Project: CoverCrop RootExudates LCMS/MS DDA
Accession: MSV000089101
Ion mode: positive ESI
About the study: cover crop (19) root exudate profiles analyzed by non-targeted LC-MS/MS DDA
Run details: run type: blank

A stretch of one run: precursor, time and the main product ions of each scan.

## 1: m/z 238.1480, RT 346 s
Ion m/z = 55.056, 83.087, 86.102, 91.056, 93.071, 110.095, 111.081, 111.086, 111.096, 128.109, 138.089, 138.095, 139.075, 139.086, 195.104, 195.200, 208.109, 209.117, 222.129, 223.124, 223.137, 224.139
RelativeIntensity = 24, 90, 17, 27, 83, 100, 56, 17, 13, 38, 27, 29, 17, 12, 14, 13, 29, 15, 34, 16, 25, 15

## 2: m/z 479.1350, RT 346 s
Ion m/z = 207.065, 207.078, 215.051, 229.049, 265.108, 266.111, 293.141, 337.135, 375.104, 435.195, 435.211, 461.143
RelativeIntensity = 20, 4, 4, 8, 100, 11, 5, 6, 4, 12, 8, 3

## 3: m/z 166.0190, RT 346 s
Ion m/z = 65.040, 75.027, 77.039, 79.062, 80.065, 83.930, 84.938, 84.960, 93.032, 93.037, 105.034, 106.063, 121.030, 121.039, 122.037, 126.052, 139.122, 140.045, 140.054, 141.072, 149.031
RelativeIntensity = 28, 6, 17, 10, 5, 4, 4, 100, 3, 4, 12, 4, 42, 6, 14, 5, 4, 7, 7, 3, 13

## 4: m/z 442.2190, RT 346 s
Ion m/z = 89.063, 163.119, 207.080, 212.161, 223.132, 228.123, 229.118, 253.203, 258.146, 264.057, 266.159, 283.137, 286.085, 315.663, 327.148, 339.758, 344.239, 360.140, 361.102, 363.294, 398.271, 414.125
RelativeIntensity = 32, 73, 100, 58, 36, 37, 55, 66, 58, 33, 48, 35, 65, 48, 42, 36, 39, 33, 48, 42, 32, 32

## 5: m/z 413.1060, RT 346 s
Ion m/z = 149.025, 150.030, 207.065, 208.069
RelativeIntensity = 100, 3, 62, 5

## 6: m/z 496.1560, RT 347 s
Ion m/z = 114.092, 188.080, 203.079, 204.981, 232.071, 247.069, 272.098, 272.113, 273.102, 283.251, 287.104, 375.042, 394.323, 414.183
RelativeIntensity = 3, 15, 3, 4, 100, 21, 16, 6, 4, 3, 8, 10, 4, 3

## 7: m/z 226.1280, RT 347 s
Ion m/z = 57.033, 69.070, 91.055, 121.071, 123.080, 143.079, 144.080, 149.019, 157.110, 167.002, 182.097, 184.111, 185.120, 195.104, 196.111, 197.116, 208.109, 210.087, 210.128, 211.133, 211.148, 212.146
RelativeIntensity = 4, 4, 8, 3, 3, 4, 4, 3, 4, 3, 30, 10, 4, 4, 25, 8, 4, 4, 100, 45, 17, 6

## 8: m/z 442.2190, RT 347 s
Ion m/z = 118.086, 130.123, 177.062, 180.095, 187.149, 195.161, 198.095, 206.043, 212.155, 228.168, 251.086, 277.750, 287.154, 301.276, 356.108, 388.290, 397.093, 399.286, 406.210, 406.291, 425.222, 426.879
RelativeIntensity = 32, 44, 40, 46, 34, 52, 75, 46, 49, 51, 34, 100, 69, 44, 35, 34, 55, 36, 32, 34, 54, 32

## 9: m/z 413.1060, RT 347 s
Ion m/z = 121.028, 149.024, 207.066, 208.072
RelativeIntensity = 4, 100, 83, 5

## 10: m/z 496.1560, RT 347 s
Ion m/z = 168.991, 188.088, 203.079, 204.982, 232.059, 232.072, 247.072, 265.108, 266.115, 272.096, 272.105, 273.101, 275.193, 287.097, 287.111, 290.114, 345.026, 369.217, 375.032, 375.047, 451.095, 455.269
RelativeIntensity = 7, 15, 5, 5, 21, 100, 37, 5, 5, 7, 8, 6, 4, 13, 10, 5, 5, 5, 5, 21, 7, 8

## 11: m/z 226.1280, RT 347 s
Ion m/z = 91.056, 98.942, 98.957, 98.963, 137.104, 164.005, 180.078, 182.102, 183.102, 183.113, 184.104, 185.120, 185.131, 195.106, 196.110, 196.118, 198.138, 208.113, 210.126, 210.134, 211.092, 211.138
RelativeIntensity = 7, 10, 14, 10, 5, 5, 4, 8, 11, 10, 7, 9, 6, 6, 27, 10, 5, 6, 40, 34, 7, 100

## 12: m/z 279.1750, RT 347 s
Ion m/z = 146.096, 161.112, 162.091, 173.054, 201.047, 202.051, 243.185, 261.198
RelativeIntensity = 4, 4, 20, 4, 100, 9, 8, 13

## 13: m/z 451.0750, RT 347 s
Ion m/z = 141.090, 147.122, 169.173, 196.140, 210.097, 227.141, 234.161, 236.121, 245.021, 265.116, 281.113, 281.132, 284.231, 294.196, 320.191, 329.942, 370.196, 380.151, 393.129, 393.197, 409.172, 451.075
RelativeIntensity = 48, 85, 39, 43, 42, 56, 51, 43, 87, 52, 100, 66, 86, 47, 54, 54, 54, 53, 46, 62, 52, 80

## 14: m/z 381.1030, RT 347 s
Ion m/z = 112.112, 124.128, 136.049, 154.081, 160.121, 171.061, 189.093, 207.077, 208.177, 235.152, 246.188, 250.993, 254.138, 265.126, 287.089, 292.962, 304.171, 310.093, 337.104, 337.224, 364.198, 364.246
RelativeIntensity = 60, 48, 40, 39, 46, 40, 39, 100, 46, 60, 60, 42, 67, 67, 70, 42, 49, 40, 61, 49, 61, 43

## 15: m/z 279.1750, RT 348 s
Ion m/z = 136.113, 161.109, 162.092, 201.046, 202.044, 202.056, 243.186, 261.196
RelativeIntensity = 3, 3, 23, 100, 5, 5, 4, 9

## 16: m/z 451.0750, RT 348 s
Ion m/z = 83.052, 156.109, 164.068, 191.070, 199.112, 245.022, 254.216, 255.112, 261.104, 264.162, 273.094, 287.109, 303.194, 308.194, 334.216, 370.205, 388.218, 391.221, 393.284, 394.230, 433.215, 433.265
RelativeIntensity = 49, 52, 71, 55, 77, 72, 48, 100, 49, 74, 86, 59, 72, 62, 59, 94, 58, 59, 46, 54, 57, 71

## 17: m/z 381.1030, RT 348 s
Ion m/z = 100.080, 100.115, 113.120, 113.987, 120.076, 128.087, 162.057, 184.084, 195.129, 196.174, 209.112, 217.120, 234.168, 246.179, 253.147, 267.080, 274.120, 281.156, 295.149, 351.139, 353.208, 363.176
RelativeIntensity = 34, 32, 34, 31, 100, 57, 46, 63, 59, 35, 71, 32, 37, 34, 41, 33, 61, 38, 32, 36, 40, 47

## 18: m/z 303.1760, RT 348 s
Ion m/z = 121.041, 139.051, 149.025, 221.129, 222.134
RelativeIntensity = 9, 18, 8, 100, 8

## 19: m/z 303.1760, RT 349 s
Ion m/z = 121.041, 139.051, 149.025, 221.128, 222.127, 222.139
RelativeIntensity = 9, 21, 6, 100, 5, 4

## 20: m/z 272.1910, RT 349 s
Ion m/z = 91.055, 100.078, 114.127, 121.107, 145.072, 146.053, 146.063, 154.158, 160.091, 160.101, 161.095, 161.105, 167.036, 174.138, 185.133, 186.000, 190.104, 195.074, 195.119, 225.876, 246.127, 255.196
RelativeIntensity = 6, 100, 4, 4, 6, 6, 13, 6, 23, 30, 7, 6, 5, 14, 4, 10, 5, 4, 6, 5, 8, 6

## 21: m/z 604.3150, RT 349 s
Ion m/z = 604.264, 604.333
RelativeIntensity = 1, 100

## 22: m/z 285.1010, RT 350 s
Ion m/z = 63.000, 81.068, 98.985, 119.085, 124.999, 142.018, 147.105, 159.048, 161.112, 169.100, 180.099, 181.113, 182.110, 189.012, 199.139, 202.125, 209.119, 213.087, 224.161, 226.227, 240.238, 242.162
RelativeIntensity = 6, 6, 100, 5, 22, 7, 11, 9, 5, 10, 8, 9, 5, 5, 6, 9, 6, 7, 7, 11, 5, 9

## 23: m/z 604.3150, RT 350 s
Ion m/z = 604.335, 604.402
RelativeIntensity = 100, 2

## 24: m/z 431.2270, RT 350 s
Ion m/z = 107.085, 141.101, 149.023, 171.096, 207.064, 208.068, 208.077, 230.069, 261.133, 265.113, 272.127, 285.132, 303.149, 304.211, 305.155, 321.109, 349.182, 349.195, 368.112, 385.147, 393.210, 414.163
RelativeIntensity = 25, 35, 43, 24, 91, 88, 100, 24, 27, 48, 34, 34, 29, 30, 40, 31, 61, 27, 28, 34, 40, 27

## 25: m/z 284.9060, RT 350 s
Ion m/z = 62.997, 63.005, 80.974, 98.095, 98.985, 98.991, 123.045, 125.002, 129.074, 141.072, 155.068, 156.098, 158.110, 160.968, 160.979, 167.047, 208.207, 239.180, 257.068, 268.120
RelativeIntensity = 4, 4, 17, 4, 100, 28, 4, 32, 3, 5, 4, 4, 7, 4, 21, 5, 7, 7, 4, 3

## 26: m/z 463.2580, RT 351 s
Ion m/z = 156.105, 157.094, 161.125, 174.021, 186.194, 191.185, 211.146, 223.095, 234.140, 235.148, 265.110, 276.180, 302.295, 309.219, 356.086, 381.146, 406.129, 410.206, 423.110, 428.186, 431.302, 446.336
RelativeIntensity = 85, 76, 46, 78, 40, 49, 39, 79, 56, 71, 100, 50, 65, 43, 53, 40, 54, 43, 54, 40, 61, 51

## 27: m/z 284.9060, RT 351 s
Ion m/z = 63.000, 80.979, 98.986, 125.000, 160.977, 160.987
RelativeIntensity = 13, 4, 100, 14, 13, 5

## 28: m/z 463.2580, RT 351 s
Ion m/z = 131.008, 149.032, 205.989, 207.067, 261.212, 262.211, 265.106, 265.116, 282.072, 301.006, 318.091, 324.386, 341.250, 351.146, 352.168, 363.249, 391.205, 427.247, 429.865, 444.274, 446.249, 446.266
RelativeIntensity = 45, 74, 55, 61, 45, 54, 100, 41, 41, 40, 48, 43, 90, 46, 78, 41, 54, 40, 41, 46, 41, 56

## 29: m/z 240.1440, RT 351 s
Ion m/z = 170.104, 182.099, 184.112, 196.113, 210.127, 211.129, 211.143, 224.144, 225.153, 226.157, 226.169
RelativeIntensity = 5, 4, 7, 15, 100, 5, 9, 71, 72, 4, 7

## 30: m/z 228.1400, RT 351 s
Ion m/z = 171.105, 172.116, 184.112, 185.116, 185.125, 186.126, 198.127, 199.137, 200.139, 212.138, 213.152, 214.163
RelativeIntensity = 20, 4, 32, 6, 7, 6, 8, 100, 14, 3, 19, 6

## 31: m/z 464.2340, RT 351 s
Ion m/z = 112.111, 112.118, 121.031, 149.023, 207.066, 223.093, 236.142, 238.063, 255.209, 280.210, 282.241, 321.078, 334.126, 393.215, 407.202, 452.958
RelativeIntensity = 71, 55, 50, 45, 45, 43, 99, 76, 59, 54, 95, 100, 54, 62, 47, 57

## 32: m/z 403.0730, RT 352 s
Ion m/z = 121.033, 149.025, 171.005, 207.065, 208.071, 229.048, 230.051, 273.169, 345.181, 345.195, 363.143
RelativeIntensity = 4, 63, 21, 73, 4, 100, 10, 7, 4, 6, 3

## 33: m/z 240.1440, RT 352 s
Ion m/z = 182.096, 184.118, 185.127, 196.112, 196.124, 210.127, 211.132, 211.142, 224.142, 225.137, 225.153, 232.970
RelativeIntensity = 9, 5, 6, 18, 5, 100, 22, 8, 67, 9, 58, 6

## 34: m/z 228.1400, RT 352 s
Ion m/z = 156.087, 171.102, 171.114, 172.109, 184.113, 184.124, 185.121, 198.127, 199.136, 200.141, 212.145, 213.151, 214.154
RelativeIntensity = 4, 11, 3, 4, 26, 4, 17, 9, 100, 15, 3, 29, 7

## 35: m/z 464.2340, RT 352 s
Ion m/z = 149.023, 151.117, 166.124, 193.055, 207.071, 221.960, 229.051, 282.168, 289.046, 301.149, 306.086, 330.121, 343.168, 371.228, 373.027, 377.146, 382.112, 392.207, 406.220, 419.207, 429.251, 447.205
RelativeIntensity = 70, 37, 42, 41, 75, 49, 71, 51, 64, 42, 100, 36, 37, 43, 40, 37, 33, 68, 37, 39, 34, 36

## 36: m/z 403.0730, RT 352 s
Ion m/z = 149.024, 171.008, 207.066, 208.067, 229.048, 230.049, 230.059, 237.076, 287.154, 345.196, 363.142
RelativeIntensity = 65, 30, 65, 5, 100, 6, 4, 3, 4, 5, 8

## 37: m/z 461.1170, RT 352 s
Ion m/z = 139.040, 149.025, 150.025, 152.052, 157.049, 157.061, 189.051, 207.071, 208.067, 215.093, 215.103, 237.074, 238.079, 246.107, 255.083, 265.109, 266.109, 287.084, 305.112, 342.200, 357.134, 437.229
RelativeIntensity = 3, 52, 5, 3, 13, 12, 3, 49, 8, 9, 8, 5, 3, 7, 4, 100, 15, 3, 4, 7, 3, 4

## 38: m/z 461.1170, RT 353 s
Ion m/z = 149.023, 149.034, 157.048, 207.067, 208.075, 215.134, 229.034, 232.156, 237.084, 247.056, 247.065, 258.101, 262.989, 265.109, 266.109, 287.097, 315.167, 316.195, 328.124, 345.102, 359.196, 437.250
RelativeIntensity = 59, 13, 7, 43, 5, 4, 3, 5, 11, 4, 5, 4, 6, 100, 6, 5, 5, 4, 5, 4, 4, 3

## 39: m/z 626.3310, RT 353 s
Ion m/z = 250.157
RelativeIntensity = 100

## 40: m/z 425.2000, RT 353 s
Ion m/z = 91.065, 98.099, 112.116, 141.003, 149.028, 171.005, 189.138, 210.187, 218.191, 219.024, 229.047, 230.049, 240.006, 244.164, 255.095, 293.232, 342.235, 344.162, 345.276, 349.064, 385.173, 393.214
RelativeIntensity = 24, 23, 27, 28, 19, 57, 22, 42, 20, 39, 100, 33, 33, 37, 26, 20, 42, 36, 29, 19, 31, 32

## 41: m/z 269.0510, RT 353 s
Ion m/z = 105.032, 105.040, 121.030, 126.016, 139.080, 149.026, 150.032, 228.079, 252.167, 252.178, 252.194
RelativeIntensity = 13, 8, 60, 3, 4, 100, 11, 4, 3, 4, 5

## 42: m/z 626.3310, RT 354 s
Ion m/z = 211.118, 498.385
RelativeIntensity = 100, 85

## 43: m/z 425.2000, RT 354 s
Ion m/z = 109.102, 125.096, 128.113, 149.024, 171.003, 173.046, 207.067, 207.107, 212.029, 218.104, 229.044, 229.055, 251.067, 252.147, 264.159, 282.245, 296.196, 320.062, 323.250, 344.188, 381.298, 425.194
RelativeIntensity = 42, 33, 31, 37, 100, 39, 76, 44, 43, 54, 94, 45, 31, 29, 28, 30, 32, 32, 41, 34, 27, 45

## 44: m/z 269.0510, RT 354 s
Ion m/z = 77.040, 80.029, 81.072, 93.031, 106.076, 109.037, 121.029, 121.101, 122.041, 123.048, 149.024, 158.920, 180.096, 180.132, 199.142, 210.114, 224.101, 224.141, 239.147, 250.150, 252.164, 252.176
RelativeIntensity = 11, 15, 20, 9, 10, 12, 99, 11, 11, 16, 100, 11, 19, 11, 10, 14, 11, 10, 11, 13, 9, 18

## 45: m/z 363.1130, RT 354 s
Ion m/z = 121.109, 136.046, 149.022, 150.066, 192.132, 208.094, 230.964, 240.941, 254.268, 263.144, 264.096, 281.166, 282.171, 282.201, 283.137, 301.170, 305.105, 317.173, 319.190, 323.738, 327.080, 346.195
RelativeIntensity = 75, 61, 100, 61, 86, 55, 46, 51, 42, 43, 42, 76, 49, 43, 45, 74, 55, 45, 50, 43, 45, 46

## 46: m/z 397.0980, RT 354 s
Ion m/z = 112.111, 129.053, 149.022, 149.030, 171.003, 180.186, 185.032, 195.061, 196.133, 207.068, 222.137, 247.100, 277.068, 277.089, 278.072
RelativeIntensity = 3, 100, 50, 18, 4, 9, 3, 3, 4, 68, 3, 5, 89, 4, 7

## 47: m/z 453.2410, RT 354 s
Ion m/z = 89.068, 112.117, 133.085, 149.030, 156.072, 170.124, 210.118, 210.150, 217.105, 217.135, 240.086, 261.132, 261.142, 294.168, 296.222, 305.157, 310.098, 352.716, 393.219, 410.874, 435.286, 437.228
RelativeIntensity = 21, 29, 39, 15, 15, 19, 38, 18, 21, 18, 18, 35, 30, 22, 24, 22, 16, 19, 66, 18, 16, 100

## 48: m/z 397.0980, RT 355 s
Ion m/z = 129.052, 129.059, 130.057, 149.022, 149.030, 207.066, 213.209, 215.059, 277.068, 278.073, 309.075, 335.120, 353.312
RelativeIntensity = 91, 25, 7, 50, 30, 77, 4, 3, 100, 10, 3, 4, 5

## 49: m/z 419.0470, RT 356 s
Ion m/z = 126.132, 131.083, 183.126, 199.081, 229.092, 230.999, 235.178, 242.107, 251.093, 254.212, 275.200, 290.038, 305.103, 324.998, 331.199, 332.130, 338.230, 357.217, 359.161, 374.239, 379.137, 401.208
RelativeIntensity = 52, 58, 89, 52, 62, 53, 97, 48, 50, 100, 59, 58, 53, 50, 59, 70, 64, 74, 71, 68, 59, 98

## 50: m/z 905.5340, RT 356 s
Ion m/z = 265.171, 363.250, 390.065, 401.176, 446.242, 505.248, 506.113, 613.546, 634.580, 649.320, 663.206, 759.918, 823.928, 837.341, 839.305, 843.377, 868.155, 870.349, 888.453, 889.316, 894.061, 905.532
RelativeIntensity = 1, 2, 1, 1, 2, 2, 2, 2, 1, 2, 2, 1, 1, 1, 2, 1, 1, 2, 2, 1, 3, 100

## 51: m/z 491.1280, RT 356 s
Ion m/z = 129.048, 129.056, 157.049, 207.070, 215.092, 277.069, 278.073, 278.082, 285.095, 293.298, 295.116, 317.100, 433.113
RelativeIntensity = 4, 8, 4, 4, 6, 100, 7, 4, 5, 6, 9, 5, 6

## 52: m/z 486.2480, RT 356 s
Ion m/z = 99.053, 149.023, 207.068, 207.080, 215.082, 215.091, 215.103, 227.101, 253.126, 326.119, 328.176, 355.320, 369.229, 386.231, 388.290, 395.279, 406.196, 415.025, 428.191, 433.182, 445.151, 469.258
RelativeIntensity = 28, 79, 38, 100, 29, 31, 40, 26, 33, 25, 41, 27, 26, 26, 53, 42, 33, 35, 31, 53, 39, 28

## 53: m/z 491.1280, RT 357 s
Ion m/z = 129.057, 130.074, 157.053, 215.092, 277.069, 278.077, 285.091, 295.123, 317.096, 317.108
RelativeIntensity = 8, 4, 5, 7, 100, 11, 3, 6, 4, 5

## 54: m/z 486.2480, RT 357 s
Ion m/z = 64.980, 112.113, 149.017, 149.025, 157.049, 157.091, 183.154, 185.078, 201.073, 207.063, 215.094, 216.099, 232.171, 295.118, 303.209, 326.114, 355.203, 371.173, 375.117, 389.252, 399.039, 444.194
RelativeIntensity = 11, 11, 18, 31, 14, 20, 17, 11, 12, 40, 100, 24, 16, 12, 12, 17, 15, 11, 16, 11, 12, 11

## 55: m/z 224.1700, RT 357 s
Ion m/z = 83.083, 97.970, 97.978, 101.953, 105.039, 105.072, 124.900, 137.970, 140.084, 148.126, 150.032, 151.060, 152.075, 178.074, 194.095, 194.104, 195.104, 208.112, 209.121, 210.115, 210.126, 211.141
RelativeIntensity = 20, 58, 20, 13, 11, 13, 11, 47, 10, 14, 12, 12, 20, 10, 10, 34, 19, 17, 100, 13, 12, 8

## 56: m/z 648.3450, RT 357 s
Ion m/z = 512.688, 568.269, 612.761
RelativeIntensity = 100, 57, 53

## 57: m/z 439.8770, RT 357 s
Ion m/z = 112.110, 114.098, 136.080, 141.115, 149.015, 149.025, 156.088, 194.066, 207.064, 207.079, 213.978, 223.143, 259.096, 274.718, 311.115, 326.163, 349.271, 354.816, 359.225, 377.724, 405.178, 422.336
RelativeIntensity = 55, 75, 42, 33, 31, 100, 85, 73, 81, 35, 30, 37, 45, 45, 68, 35, 37, 37, 49, 96, 52, 31

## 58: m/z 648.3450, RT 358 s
Ion m/z = 99.084, 151.082, 166.093, 233.108, 266.158, 292.145, 355.203, 370.109, 381.088, 426.212, 468.663, 530.791, 549.370, 550.327, 569.005, 569.350, 582.675, 599.192, 604.229, 630.292, 631.347, 644.181
RelativeIntensity = 35, 35, 31, 31, 41, 30, 37, 35, 32, 48, 100, 49, 84, 54, 32, 57, 36, 51, 33, 35, 44, 36

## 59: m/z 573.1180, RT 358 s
Ion m/z = 100.115, 149.027, 149.035, 160.094, 246.196, 257.868, 300.042, 307.141, 328.119, 346.295, 361.093, 370.056, 400.242, 411.711, 494.827, 511.217, 515.166, 530.273, 533.140, 545.136, 552.273, 563.125
RelativeIntensity = 76, 61, 72, 72, 76, 100, 65, 65, 54, 59, 63, 83, 74, 89, 59, 61, 57, 80, 83, 72, 63, 72

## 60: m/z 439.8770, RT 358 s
Ion m/z = 67.056, 100.113, 112.110, 114.094, 125.066, 130.076, 149.022, 149.099, 162.065, 172.138, 200.169, 207.067, 249.161, 280.983, 283.176, 285.223, 304.149, 327.095, 359.210, 382.102, 396.969, 404.292
RelativeIntensity = 27, 26, 24, 33, 43, 24, 100, 27, 31, 26, 26, 37, 30, 35, 38, 26, 55, 42, 34, 31, 35, 65

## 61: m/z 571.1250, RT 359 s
Ion m/z = 69.071, 84.088, 98.098, 193.052, 207.074, 291.221, 295.119, 318.009, 335.078, 365.118, 365.140, 368.187, 376.169, 390.007, 444.138, 449.258, 451.122, 464.908, 499.389, 513.142, 513.343, 536.235
RelativeIntensity = 8, 9, 6, 7, 28, 8, 8, 9, 9, 69, 14, 7, 8, 7, 7, 9, 7, 7, 9, 100, 9, 8

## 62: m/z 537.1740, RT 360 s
Ion m/z = 149.023, 189.056, 207.066, 207.075, 265.108, 266.106, 266.115, 273.091, 273.104, 479.149
RelativeIntensity = 3, 5, 12, 5, 100, 5, 14, 7, 8, 5

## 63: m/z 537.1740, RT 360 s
Ion m/z = 207.066, 265.109, 266.111, 273.097, 479.161
RelativeIntensity = 14, 100, 16, 16, 7
